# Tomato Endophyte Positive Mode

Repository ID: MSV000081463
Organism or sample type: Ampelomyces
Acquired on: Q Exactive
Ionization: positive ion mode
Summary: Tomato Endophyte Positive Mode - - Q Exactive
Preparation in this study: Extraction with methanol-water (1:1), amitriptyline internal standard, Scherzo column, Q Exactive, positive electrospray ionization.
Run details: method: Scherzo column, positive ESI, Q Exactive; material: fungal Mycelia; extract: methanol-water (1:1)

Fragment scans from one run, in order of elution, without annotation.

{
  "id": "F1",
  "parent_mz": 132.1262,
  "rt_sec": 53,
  "peaks": [[70.0654,0.027],[72.0811,0.556],[73.0844,1.000],[86.0966,0.021],[98.0793,0.090],[114.1027,0.037],[115.1062,0.349]]
}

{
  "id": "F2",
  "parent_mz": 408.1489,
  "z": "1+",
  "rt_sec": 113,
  "peaks": [[74.0967,0.021],[140.0682,0.186],[159.0279,1.000],[272.1101,0.317]]
}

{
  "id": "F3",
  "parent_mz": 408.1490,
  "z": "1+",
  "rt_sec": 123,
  "peaks": [[140.0681,0.110],[159.0278,1.000],[272.1102,0.331]]
}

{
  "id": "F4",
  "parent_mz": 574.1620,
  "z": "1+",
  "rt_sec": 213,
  "peaks": [[159.0279,0.166],[174.0387,1.000],[291.0689,0.084],[306.0803,0.756]]
}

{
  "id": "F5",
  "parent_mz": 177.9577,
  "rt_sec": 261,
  "peaks": [[91.0543,0.499],[95.0493,0.021],[119.0492,0.935],[136.9312,0.035],[150.0551,0.101],[154.9418,0.152],[172.9526,1.000]]
}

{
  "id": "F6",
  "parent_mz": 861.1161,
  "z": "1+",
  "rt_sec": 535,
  "peaks": [[222.9660,0.035],[274.9005,0.094],[278.9915,0.052],[284.9207,0.040],[302.9313,0.254],[312.9522,0.039],[320.9425,0.052],[330.9626,0.094],[340.9479,0.085],[358.9585,0.100],[386.9908,0.091],[414.9844,0.087],[443.0160,0.038],[461.0263,1.000]]
}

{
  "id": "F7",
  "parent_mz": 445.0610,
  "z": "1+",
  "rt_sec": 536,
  "peaks": [[124.9376,0.089],[170.9795,0.152],[198.9744,0.375],[227.0059,0.079],[245.0162,1.000]]
}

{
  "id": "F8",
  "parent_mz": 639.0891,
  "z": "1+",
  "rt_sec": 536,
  "peaks": [[172.9523,0.109],[182.9731,0.113],[200.9835,0.604],[218.9943,0.274],[252.9185,0.123],[257.0097,0.175],[275.0201,0.091],[280.9495,0.168],[308.9803,0.181],[326.9915,0.113],[365.0076,0.138],[393.0023,0.100],[421.0337,0.097],[439.0442,1.000]]
}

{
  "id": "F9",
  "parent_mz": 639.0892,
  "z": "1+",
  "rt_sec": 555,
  "peaks": [[172.9523,0.164],[200.9835,0.598],[218.9943,0.350],[252.9184,0.136],[257.0096,0.166],[275.0201,0.092],[280.9494,0.177],[298.9597,0.081],[308.9803,0.172],[326.9915,0.109],[365.0074,0.131],[393.0022,0.105],[421.0337,0.079],[439.0443,1.000]]
}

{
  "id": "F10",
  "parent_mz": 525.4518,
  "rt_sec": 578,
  "peaks": [[87.0263,0.067],[106.0651,0.714],[107.0684,0.061],[114.0372,0.491],[118.0650,0.045],[146.0600,0.039],[160.0427,1.000],[161.0462,0.074],[163.0866,0.052],[173.0709,0.044],[191.0814,0.038],[201.0658,0.052],[333.0898,0.078],[377.3202,0.090]]
}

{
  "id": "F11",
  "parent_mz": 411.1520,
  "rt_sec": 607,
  "peaks": [[264.0996,0.025],[323.1365,0.035],[324.1204,1.000],[393.1423,0.134],[411.1526,0.152]]
}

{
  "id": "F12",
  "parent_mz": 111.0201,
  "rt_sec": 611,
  "peaks": [[83.0492,0.027],[87.0041,0.089],[88.0043,1.000],[89.0018,0.027],[97.0095,0.593],[106.0148,0.029]]
}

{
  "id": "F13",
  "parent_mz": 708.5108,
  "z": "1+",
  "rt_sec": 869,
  "peaks": [[251.0480,0.079],[327.0779,0.804],[328.0812,0.069],[383.1402,0.509],[439.2033,0.652],[495.2658,1.000],[496.2668,0.100],[497.2711,0.074],[551.3279,0.493],[553.3323,0.067],[607.3915,0.740],[609.4001,0.124],[663.4532,0.526],[665.4575,0.068]]
}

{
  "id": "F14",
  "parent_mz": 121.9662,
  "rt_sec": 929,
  "peaks": [[70.0128,0.560],[79.0179,1.000],[88.0231,0.108]]
}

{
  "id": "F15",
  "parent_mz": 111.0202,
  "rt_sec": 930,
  "peaks": [[78.9991,0.023],[87.0041,0.039],[88.0043,1.000],[89.0019,0.025],[97.0096,0.578],[106.0149,0.030]]
}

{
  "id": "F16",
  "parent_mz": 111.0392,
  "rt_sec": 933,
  "peaks": [[79.0181,0.023],[83.0493,0.021],[87.0042,0.060],[88.0043,1.000],[89.0019,0.027],[97.0096,0.602],[106.0149,0.025]]
}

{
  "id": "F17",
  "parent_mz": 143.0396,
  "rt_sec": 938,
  "peaks": [[70.0138,0.044],[78.9973,0.059],[79.0181,0.361],[84.9599,0.055],[88.0233,0.240],[97.0077,0.446],[97.0283,0.023],[101.0711,0.028],[102.0135,0.051],[116.9720,0.028],[118.9676,0.041],[120.0237,1.000],[125.0234,0.040],[138.0342,0.040]]
}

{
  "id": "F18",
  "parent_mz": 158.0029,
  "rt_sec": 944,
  "peaks": [[78.9973,0.076],[84.0446,0.024],[86.0966,0.033],[97.0077,0.648],[106.9920,0.289],[112.0757,0.046],[112.1121,0.092],[125.0026,1.000],[134.9718,0.033],[148.0187,0.034]]
}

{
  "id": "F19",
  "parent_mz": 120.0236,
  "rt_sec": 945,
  "peaks": [[78.9307,0.050],[78.9972,0.125],[96.9412,0.047],[97.0077,1.000],[102.0131,0.048],[102.0914,0.223],[103.0545,0.044],[120.0237,0.938]]
}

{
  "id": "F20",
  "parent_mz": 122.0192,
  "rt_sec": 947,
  "peaks": [[70.0129,0.094],[78.9973,0.036],[79.0181,0.715],[80.9315,0.063],[88.0232,0.404],[97.0077,0.397],[98.9420,0.041],[99.0034,0.035],[105.0699,0.017],[116.9662,0.066],[120.0238,0.023],[122.0193,1.000]]
}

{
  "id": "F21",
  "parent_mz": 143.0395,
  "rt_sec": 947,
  "peaks": [[78.9972,0.061],[79.0181,0.120],[84.9599,0.027],[88.0232,0.085],[97.0077,0.436],[97.0285,0.021],[102.0130,0.058],[120.0237,1.000],[138.0341,0.025]]
}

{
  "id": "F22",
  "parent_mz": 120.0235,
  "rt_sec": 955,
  "peaks": [[78.9308,0.037],[78.9972,0.131],[96.9413,0.026],[97.0077,1.000],[102.0129,0.054],[102.0914,0.123],[103.0545,0.025],[120.0237,0.910]]
}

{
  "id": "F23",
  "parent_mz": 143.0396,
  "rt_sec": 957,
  "peaks": [[78.9972,0.054],[84.9598,0.031],[97.0077,0.426],[102.0130,0.053],[120.0237,1.000],[125.0235,0.028],[138.0341,0.020]]
}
